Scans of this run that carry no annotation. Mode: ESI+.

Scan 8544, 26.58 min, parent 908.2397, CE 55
735.2922, 100
728.0228, 91
227.0169, 89
101.9212, 83
101.0847, 80
122.8629, 75

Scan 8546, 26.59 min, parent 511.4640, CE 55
112.9921, 100
426.3114, 97
361.7654, 91
459.9852, 87
61.0447, 87
64.9450, 77

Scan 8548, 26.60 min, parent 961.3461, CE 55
654.0589, 100
76.9178, 92
218.2067, 89
182.2070, 88

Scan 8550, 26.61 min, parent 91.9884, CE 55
57.4978, 100
90.1571, 97
61.2425, 91

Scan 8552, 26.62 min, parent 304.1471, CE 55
258.7789, 100
108.4219, 92
275.2720, 90
88.7702, 82
184.2661, 82
94.0278, 81
54.6618, 81
104.7993, 78
50.8927, 70

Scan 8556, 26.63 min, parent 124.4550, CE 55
112.2858, 100
69.5821, 79
73.6859, 73
62.7076, 65
69.3094, 61
51.8434, 58

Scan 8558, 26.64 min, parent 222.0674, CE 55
156.1697, 100
121.2015, 97
62.7466, 90
72.1002, 88
70.3986, 87
67.9564, 84
71.4158, 82

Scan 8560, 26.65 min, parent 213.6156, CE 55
173.4825, 100
199.4167, 97
118.0293, 89
75.8388, 87
57.7730, 85
138.2830, 85
76.3112, 80
57.4126, 75

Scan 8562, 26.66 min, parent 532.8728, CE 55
514.5733, 100
251.3127, 99
101.0871, 82
147.9550, 79

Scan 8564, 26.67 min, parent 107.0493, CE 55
69.7304, 100
58.5821, 100
56.2417, 97
70.3405, 96
104.2004, 91
57.2446, 79

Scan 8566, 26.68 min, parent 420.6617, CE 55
131.2554, 100
63.5410, 98
173.9033, 87
85.8873, 87
51.5890, 75

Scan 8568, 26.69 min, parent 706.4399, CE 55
529.2711, 100
539.3306, 86
541.1914, 86
303.2021, 74
265.1697, 71
131.8804, 69
72.0693, 65

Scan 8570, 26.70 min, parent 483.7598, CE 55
111.9978, 100
87.8727, 99
80.8795, 94
69.0845, 92
80.0192, 83

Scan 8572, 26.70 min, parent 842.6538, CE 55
701.0235, 100
772.8615, 85
560.3115, 79
200.9963, 78
244.8656, 72
250.7469, 71
307.1134, 71
97.0304, 65
159.9357, 65
108.0851, 61

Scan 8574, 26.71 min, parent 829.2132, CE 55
801.0533, 100
768.9847, 98
387.1525, 93
137.1464, 89
617.3839, 83
59.8875, 79

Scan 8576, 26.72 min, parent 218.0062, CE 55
178.1951, 100
152.2736, 99
93.1433, 95
87.1089, 93
83.3197, 90
50.5835, 81
55.7114, 80
53.5522, 76

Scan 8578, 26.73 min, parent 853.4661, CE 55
624.8528, 100
456.6705, 94
77.0952, 91
60.9025, 78

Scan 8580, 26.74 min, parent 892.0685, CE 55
109.5834, 100
296.1348, 98
153.5762, 96
131.3035, 94
130.1287, 93
224.8967, 90
90.8249, 87

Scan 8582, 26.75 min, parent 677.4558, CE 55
372.9092, 100
316.7114, 98
121.2630, 96
76.1617, 86
196.6798, 80
60.5901, 75
53.6170, 75

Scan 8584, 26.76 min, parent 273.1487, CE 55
117.5114, 100
51.3061, 85
122.9196, 84
87.6084, 79
58.2655, 76
51.6271, 76
56.9798, 69

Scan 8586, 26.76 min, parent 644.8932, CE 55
341.9259, 100
540.2443, 97
78.7578, 96
215.7337, 91
147.7576, 91
50.5078, 87
84.4755, 86
272.0760, 84
51.4253, 67

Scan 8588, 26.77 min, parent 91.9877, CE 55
50.1611, 100
77.9343, 97
78.8806, 94

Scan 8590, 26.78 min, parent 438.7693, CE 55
277.2361, 100
323.6521, 93
226.1559, 86
99.8886, 86
416.0880, 85
70.9578, 77

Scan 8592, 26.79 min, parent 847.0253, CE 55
638.0596, 100
790.8177, 88
243.9183, 80
257.7169, 77
480.6531, 73
93.0198, 70
60.0726, 68
62.9636, 63

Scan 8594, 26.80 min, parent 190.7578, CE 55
51.2444, 100
137.2217, 99
61.6772, 87

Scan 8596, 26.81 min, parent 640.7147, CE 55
465.1784, 100
202.0556, 99
439.5036, 94
72.8991, 94
269.2375, 92
55.9460, 67

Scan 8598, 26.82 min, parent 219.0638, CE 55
87.2134, 100
143.4678, 90
127.1007, 89
152.3685, 81
128.7236, 78
68.2662, 74
53.4685, 71
50.0909, 61

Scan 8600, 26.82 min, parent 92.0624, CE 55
86.0636, 100
80.0238, 93
51.9225, 92
53.3198, 83

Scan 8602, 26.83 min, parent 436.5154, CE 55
75.6175, 100
196.7498, 97
132.4458, 97
64.2740, 89
104.2976, 89
96.6823, 88

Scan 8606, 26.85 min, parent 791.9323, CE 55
756.7662, 100
503.3421, 82
652.5784, 79
179.1655, 75
172.0389, 67

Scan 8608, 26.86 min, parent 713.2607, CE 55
165.2105, 100
478.5512, 94
144.2556, 79

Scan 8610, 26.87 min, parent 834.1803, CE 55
764.1537, 100
624.7412, 95
760.5650, 95
114.8503, 93
202.2418, 85

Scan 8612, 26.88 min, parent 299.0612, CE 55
132.2257, 100
145.4777, 97
76.2543, 93
64.0751, 92
106.8456, 91
73.2413, 91
50.4676, 84

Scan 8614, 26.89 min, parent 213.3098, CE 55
177.7130, 100
147.8065, 97
80.7082, 93
96.4373, 86
162.0927, 85
73.4877, 82
62.3853, 81
87.8079, 79
51.4544, 76

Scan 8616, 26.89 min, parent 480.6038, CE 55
305.2906, 100
177.1456, 98
82.0305, 87
79.0411, 77

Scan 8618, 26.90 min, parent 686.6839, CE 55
373.5638, 100
162.4842, 100
54.2641, 97
160.9027, 96
129.5627, 85
61.8184, 83
50.0797, 76

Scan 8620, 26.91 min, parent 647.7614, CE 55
246.7371, 100
236.1926, 90
84.3194, 78
138.0520, 77
167.7342, 74
71.8608, 73
106.7294, 71
67.3610, 69

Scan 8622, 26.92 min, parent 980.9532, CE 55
292.9436, 100
349.1421, 98
129.0650, 81
75.3834, 81

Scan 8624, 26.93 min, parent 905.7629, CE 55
702.8121, 100
625.8111, 87
658.3522, 87
749.4210, 85
190.1959, 84
444.4798, 79
317.8466, 71
269.2984, 71
526.8203, 69
357.3093, 65
308.9036, 65

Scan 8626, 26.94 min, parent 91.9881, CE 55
80.6034, 100
82.0661, 91
64.1555, 87
72.6997, 86
62.2522, 84
60.2746, 80
60.2715, 76

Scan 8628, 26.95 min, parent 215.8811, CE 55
154.1442, 100
134.9793, 82
202.1137, 80
149.1212, 78
125.9944, 77
158.8271, 75
66.0021, 64

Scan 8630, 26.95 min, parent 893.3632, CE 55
216.1823, 100
367.8182, 97
578.9589, 96
281.0668, 84
488.8603, 83
522.3532, 83
596.5518, 76
238.9455, 74
98.0355, 70
181.7879, 67

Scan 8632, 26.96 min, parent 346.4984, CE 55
67.3859, 100
113.8513, 91
144.5148, 91
125.3498, 80
130.4992, 80
184.4366, 79
298.3827, 78
76.9371, 74
82.1196, 74
85.7335, 69
56.8190, 69

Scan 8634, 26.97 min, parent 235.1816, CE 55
194.0478, 100
76.3285, 85
89.1050, 85
111.5043, 84
194.7107, 84
59.2409, 83
146.3163, 76
62.2859, 71
79.4097, 70
58.8768, 64

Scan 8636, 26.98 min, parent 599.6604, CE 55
167.9923, 100
264.2258, 99
433.0513, 97
154.8298, 91
144.9665, 88
154.8423, 87

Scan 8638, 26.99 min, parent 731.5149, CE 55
547.8158, 100
692.8318, 92
358.8204, 89
355.8248, 88
160.1093, 87
112.9987, 83
447.9769, 83
418.9547, 82
513.4130, 81
504.5455, 80
392.8898, 78
112.0827, 75

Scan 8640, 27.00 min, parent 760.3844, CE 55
675.4477, 100
403.2612, 76
372.9338, 71
93.0011, 58

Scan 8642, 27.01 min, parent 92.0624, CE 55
54.8382, 100
89.8275, 86
52.7741, 79
63.7340, 78
50.4418, 75
57.3184, 74

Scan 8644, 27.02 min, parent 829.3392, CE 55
577.4788, 100
534.9227, 94
483.3939, 90
603.7906, 86
280.3220, 83
159.7975, 83
459.0670, 82

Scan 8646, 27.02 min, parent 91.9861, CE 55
63.7607, 100
68.8787, 98
83.0787, 96
56.9824, 91
75.4827, 86

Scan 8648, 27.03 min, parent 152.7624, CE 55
78.1369, 100
87.6037, 91
103.2538, 91
105.1283, 80
52.3116, 79
69.7898, 77
79.3105, 73
101.9046, 72
56.7399, 71

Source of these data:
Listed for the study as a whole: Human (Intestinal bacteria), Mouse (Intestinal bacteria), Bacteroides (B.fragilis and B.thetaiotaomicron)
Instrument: Thermo Q-Exactive HF
Material: culture medium supernatant
Treatment: 13C-labelled inulin tracer
Method: Fmoc-derivatization-LC-HRMS
Time: 24 h
Study: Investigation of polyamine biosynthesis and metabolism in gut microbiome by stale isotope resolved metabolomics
